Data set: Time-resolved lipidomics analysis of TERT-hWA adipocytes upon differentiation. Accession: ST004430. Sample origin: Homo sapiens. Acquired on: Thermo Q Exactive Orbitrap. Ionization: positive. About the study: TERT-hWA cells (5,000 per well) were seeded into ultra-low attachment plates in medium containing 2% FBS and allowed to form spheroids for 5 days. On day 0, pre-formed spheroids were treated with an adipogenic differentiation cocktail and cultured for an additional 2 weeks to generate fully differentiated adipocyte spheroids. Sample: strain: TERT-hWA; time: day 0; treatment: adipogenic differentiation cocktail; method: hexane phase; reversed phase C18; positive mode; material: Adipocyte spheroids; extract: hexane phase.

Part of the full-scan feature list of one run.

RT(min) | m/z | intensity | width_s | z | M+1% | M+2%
1.97 | 396.3326 | 4.9e4 | 19 | - | - | -
1.97 | 328.2849 | 3.8e4 | 223 | - | - | -
2.01 | 386.2906 | 1.2e5 | 14 | - | - | -
2.01 | 614.4479 | 1.0e5 | 16 | 1 | 41 | -
2.01 | 275.2373 | 4.7e4 | 16 | - | - | -
2.01 | 488.3590 | 4.6e4 | 22 | - | - | -
2.01 | 346.8805 | 4.2e4 | 239 | - | - | -
2.06 | 570.4222 | 1.4e5 | 22 | 1 | 31 | -
2.06 | 277.2162 | 1.3e5 | 14 | - | - | -
2.06 | 352.3061 | 1.1e5 | 22 | - | - | -
2.06 | 338.3056 | 4.4e4 | 46 | - | - | -
2.06 | 372.3109 | 4.2e4 | 22 | - | - | -
2.06 | 766.5318 | 3.8e4 | 16 | - | - | -
2.06 | 335.2790 | 3.0e4 | 19 | - | - | -
2.10 | 526.3959 | 1.8e5 | 19 | 1 | 31 | -
2.10 | 322.2954 | 1.3e5 | 24 | 1 | 22 | -
2.10 | 394.2592 | 6.9e4 | 14 | - | - | -
2.10 | 444.3325 | 4.6e4 | 19 | - | - | -
2.10 | 391.1078 | 4.1e4 | 27 | - | - | -
2.10 | 338.2691 | 2.5e4 | 27 | - | - | -
2.10 | 672.5265 | 2.3e4 | 14 | - | - | -
2.10 | 481.3572 | 2.3e4 | 67 | - | - | -
2.15 | 482.3696 | 2.2e5 | 19 | 1 | 32 | -
2.15 | 332.3313 | 8.8e4 | 19 | - | - | -
2.15 | 722.5055 | 7.2e4 | 19 | 1 | 45 | -
2.15 | 278.8936 | 6.7e4 | 206 | - | - | -
2.15 | 291.1954 | 6.6e4 | 16 | - | - | -
2.15 | 284.2222 | 5.7e4 | 13 | - | - | -
2.15 | 400.3063 | 4.9e4 | 24 | - | - | -
2.15 | 309.2834 | 4.7e4 | 32 | - | - | -
2.15 | 292.2565 | 2.6e4 | 16 | - | - | -
2.19 | 678.4794 | 1.6e5 | 16 | 1 | 39 | -
2.19 | 264.2536 | 1.6e5 | 35 | - | - | -
2.19 | 390.2854 | 1.3e5 | 14 | - | - | -
2.19 | 367.2095 | 8.7e4 | 13 | - | - | -
2.19 | 362.2539 | 8.0e4 | 11 | - | - | -
2.19 | 348.8256 | 7.4e4 | 412 | - | - | -
2.19 | 253.2162 | 4.3e4 | 59 | - | - | -
2.19 | 362.8660 | 4.1e4 | 182 | - | - | -
2.19 | 466.3747 | 3.7e4 | 22 | - | - | -
2.19 | 378.8386 | 2.7e4 | 107 | - | - | -
2.24 | 434.1702 | 1.8e5 | 27 | 1 | 32 | 24
2.24 | 368.2798 | 1.8e5 | 13 | 1 | 26 | -
2.24 | 261.2427 | 1.6e5 | 19 | 1 | 19 | -
2.24 | 258.2794 | 1.3e5 | 22 | - | - | -
2.24 | 340.2485 | 1.2e5 | 13 | - | - | -
2.24 | 389.1121 | 1.2e5 | 24 | 1 | 32 | -
2.24 | 269.2100 | 1.1e5 | 43 | - | - | -
2.24 | 278.2692 | 7.9e4 | 24 | - | - | -
2.24 | 374.2899 | 7.7e4 | 14 | - | - | -
2.24 | 411.0942 | 6.4e4 | 30 | - | - | -
2.24 | 293.1744 | 5.5e4 | 22 | - | - | -
2.24 | 267.1598 | 5.4e4 | 30 | - | - | -
2.24 | 283.2255 | 4.3e4 | 62 | - | - | -
2.24 | 406.1387 | 4.0e4 | 32 | - | - | -
2.24 | 271.1906 | 3.6e4 | 11 | - | - | -
2.24 | 297.0827 | 3.2e4 | 13 | - | - | -
2.24 | 356.2432 | 3.0e4 | 13 | - | - | -
2.24 | 388.2691 | 2.7e4 | 16 | - | - | -
2.24 | 313.3662 | 2.6e4 | 54 | - | - | -
2.24 | 472.8275 | 2.0e4 | 16 | - | - | -
2.28 | 394.3168 | 2.3e5 | 22 | 1 | 22 | -
2.28 | 353.1937 | 1.7e5 | 11 | - | - | -
2.28 | 422.3481 | 9.8e4 | 22 | 1 | 28 | -
2.28 | 376.2846 | 6.8e4 | 16 | - | - | -
2.28 | 271.2270 | 3.5e4 | 115 | - | - | -
2.28 | 542.4272 | 2.8e4 | 11 | - | - | -
2.28 | 408.3322 | 2.2e4 | 14 | - | - | -
2.28 | 458.7867 | 1.8e4 | 19 | - | - | -
2.33 | 269.2477 | 1.8e5 | 24 | 1 | 16 | -
2.33 | 314.3055 | 1.7e5 | 21 | 1 | 21 | -
2.33 | 378.3217 | 1.3e5 | 21 | 1 | 22 | -
2.33 | 507.3702 | 5.9e4 | 11 | - | - | -
2.33 | 298.2743 | 3.5e4 | 16 | - | - | -
2.33 | 498.4006 | 3.4e4 | 19 | - | - | -
2.33 | 420.8118 | 2.9e4 | 139 | - | - | -
2.37 | 420.2598 | 1.3e5 | 11 | - | - | -
2.37 | 485.3571 | 8.1e4 | 11 | - | - | -
2.37 | 329.1595 | 8.1e4 | 11 | - | - | -
2.37 | 350.2905 | 7.5e4 | 24 | - | - | -
2.37 | 267.2320 | 2.6e4 | 126 | - | - | -
2.37 | 355.2456 | 2.6e4 | 16 | - | - | -
2.37 | 273.1388 | 2.4e4 | 16 | - | - | -
2.37 | 284.2069 | 2.1e4 | 24 | - | - | -
2.37 | 323.1901 | 2.1e4 | 24 | - | - | -
2.37 | 304.1758 | 2.1e4 | 16 | - | - | -
2.37 | 629.3703 | 2.1e4 | 62 | - | - | -
2.42 | 530.4056 | 1.1e5 | 16 | 1 | 38 | -
2.42 | 318.2641 | 8.5e4 | 11 | - | - | -
2.42 | 429.3192 | 8.5e4 | 16 | - | - | -
2.42 | 294.8660 | 7.1e4 | 214 | - | - | -
2.42 | 269.1902 | 6.7e4 | 11 | - | - | -
2.42 | 628.4634 | 6.3e4 | 11 | - | - | -
2.42 | 507.3304 | 4.3e4 | 13 | - | - | -
2.42 | 407.3370 | 3.9e4 | 13 | - | - | -
2.42 | 350.3061 | 3.2e4 | 54 | - | - | -
2.42 | 454.3746 | 3.1e4 | 16 | - | - | -
2.42 | 460.7835 | 2.8e4 | 75 | - | - | -
2.46 | 287.2219 | 1.7e5 | 27 | - | - | -
2.46 | 441.3316 | 1.1e5 | 13 | 2 | 54 | -
